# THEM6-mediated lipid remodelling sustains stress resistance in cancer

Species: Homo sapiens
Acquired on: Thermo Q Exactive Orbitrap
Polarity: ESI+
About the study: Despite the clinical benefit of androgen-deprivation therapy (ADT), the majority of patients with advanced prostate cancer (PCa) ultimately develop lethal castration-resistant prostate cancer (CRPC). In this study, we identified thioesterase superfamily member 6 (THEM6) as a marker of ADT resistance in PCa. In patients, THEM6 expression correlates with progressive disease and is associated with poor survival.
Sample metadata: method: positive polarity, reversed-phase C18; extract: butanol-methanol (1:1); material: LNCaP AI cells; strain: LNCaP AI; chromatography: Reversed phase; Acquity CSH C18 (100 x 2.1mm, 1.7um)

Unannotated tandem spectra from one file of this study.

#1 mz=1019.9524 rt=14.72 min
# M/Z	intensity
120.132	8
129.963	10
161.133	11
200.156	10
369.351	100
381.120	10
532.759	11
917.142	12

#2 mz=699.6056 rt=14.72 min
# M/Z	intensity
72.878	12
135.066	12
331.260	58
350.344	16
360.183	14
404.772	13
571.492	12
588.756	14
600.067	12
699.607	100

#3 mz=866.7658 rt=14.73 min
# M/Z	intensity
67.099	2
87.973	2
102.128	2
134.038	2
307.751	2
544.047	3
563.028	3
581.364	4
593.545	4
866.768	100

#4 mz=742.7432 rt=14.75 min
# M/Z	intensity
57.912	4
408.816	9
426.830	8
510.770	43
528.779	100
546.789	55
608.740	8

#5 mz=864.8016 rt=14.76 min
# M/Z	intensity
123.117	25
314.379	18
347.941	18
565.518	86
577.515	96
579.531	39
591.533	100
615.965	21

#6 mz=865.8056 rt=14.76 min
# M/Z	intensity
90.875	56
163.182	67
171.876	75
354.143	68
591.525	100
592.535	91
741.494	76

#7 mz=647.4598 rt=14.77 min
# M/Z	intensity
54.069	2
68.901	3
135.841	3
254.149	3
365.680	3
647.460	100

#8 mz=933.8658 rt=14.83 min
# M/Z	intensity
65.084	42
357.785	54
542.977	59
605.535	94
606.550	84
633.571	100
634.578	88
729.462	64

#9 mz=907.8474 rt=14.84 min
# M/Z	intensity
161.067	17
399.907	17
483.544	20
579.521	30
606.549	63
607.555	100
608.555	79
723.405	19

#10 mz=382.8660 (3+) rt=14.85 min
# M/Z	intensity
142.948	10
164.930	67
244.896	5
262.907	18
266.878	42
284.889	100
346.845	3
364.855	6

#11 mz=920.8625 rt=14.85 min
# M/Z	intensity
138.911	66
164.837	68
241.936	70
447.125	75
500.355	77
689.720	75
898.874	100

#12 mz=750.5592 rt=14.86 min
# M/Z	intensity
88.112	100
716.135	3

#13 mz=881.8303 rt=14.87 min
# M/Z	intensity
94.116	26
99.067	27
487.332	29
578.520	29
579.524	100
580.525	98
581.542	36
582.543	33
607.555	99
664.803	28

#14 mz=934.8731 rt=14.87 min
# M/Z	intensity
74.097	100
425.808	23
751.411	26
754.664	25

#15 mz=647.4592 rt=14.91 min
# M/Z	intensity
67.890	3
215.136	3
324.969	3
347.175	4
356.091	4
441.288	4
493.658	4
647.460	100

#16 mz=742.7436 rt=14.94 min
# M/Z	intensity
59.049	5
380.835	7
408.821	10
420.765	6
426.828	9
448.811	8
510.762	44
524.513	6
528.776	100
546.789	66

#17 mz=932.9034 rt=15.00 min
# M/Z	intensity
88.112	100
208.071	3
265.248	3
384.787	4
516.428	4
691.980	3
744.465	3

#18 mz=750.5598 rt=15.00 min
# M/Z	intensity
88.112	100

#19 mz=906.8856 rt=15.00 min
# M/Z	intensity
88.112	100
169.077	3
358.397	4
578.936	3
777.511	4

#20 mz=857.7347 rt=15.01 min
# M/Z	intensity
87.984	56
198.047	67
372.748	59
461.653	60
467.555	55
542.249	65
648.704	67
695.278	69
765.668	71
857.747	100

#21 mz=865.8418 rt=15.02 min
# M/Z	intensity
112.947	81
135.132	86
233.239	98
833.902	100

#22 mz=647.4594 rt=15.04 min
# M/Z	intensity
185.220	3
239.204	3
244.259	3
441.289	12
647.458	100

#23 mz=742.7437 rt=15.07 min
# M/Z	intensity
59.004	7
229.952	7
339.167	7
353.976	8
426.829	13
448.803	9
510.770	59
528.779	100
546.789	84
552.915	7

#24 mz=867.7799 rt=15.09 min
# M/Z	intensity
158.021	4
220.091	6
625.511	5
638.507	5
759.838	6
867.776	100

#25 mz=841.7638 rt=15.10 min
# M/Z	intensity
468.754	12
481.582	11
582.348	13
841.755	100

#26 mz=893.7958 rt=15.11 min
# M/Z	intensity
339.761	4
529.298	3
712.122	3
859.445	4
893.795	100

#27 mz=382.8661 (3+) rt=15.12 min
# M/Z	intensity
142.948	9
164.930	66
244.896	7
262.907	18
266.878	43
284.889	100
346.844	4
364.855	5

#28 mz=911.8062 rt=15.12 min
# M/Z	intensity
94.846	4
98.096	3
102.701	3
115.760	4
122.731	4
126.394	4
488.777	4
911.804	100

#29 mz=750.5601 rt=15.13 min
# M/Z	intensity
88.112	100

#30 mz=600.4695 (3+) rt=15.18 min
# M/Z	intensity
133.086	20
177.112	12
221.139	4
284.888	4
371.228	3
386.838	26
404.848	100
404.903	4
415.254	36
600.470	5
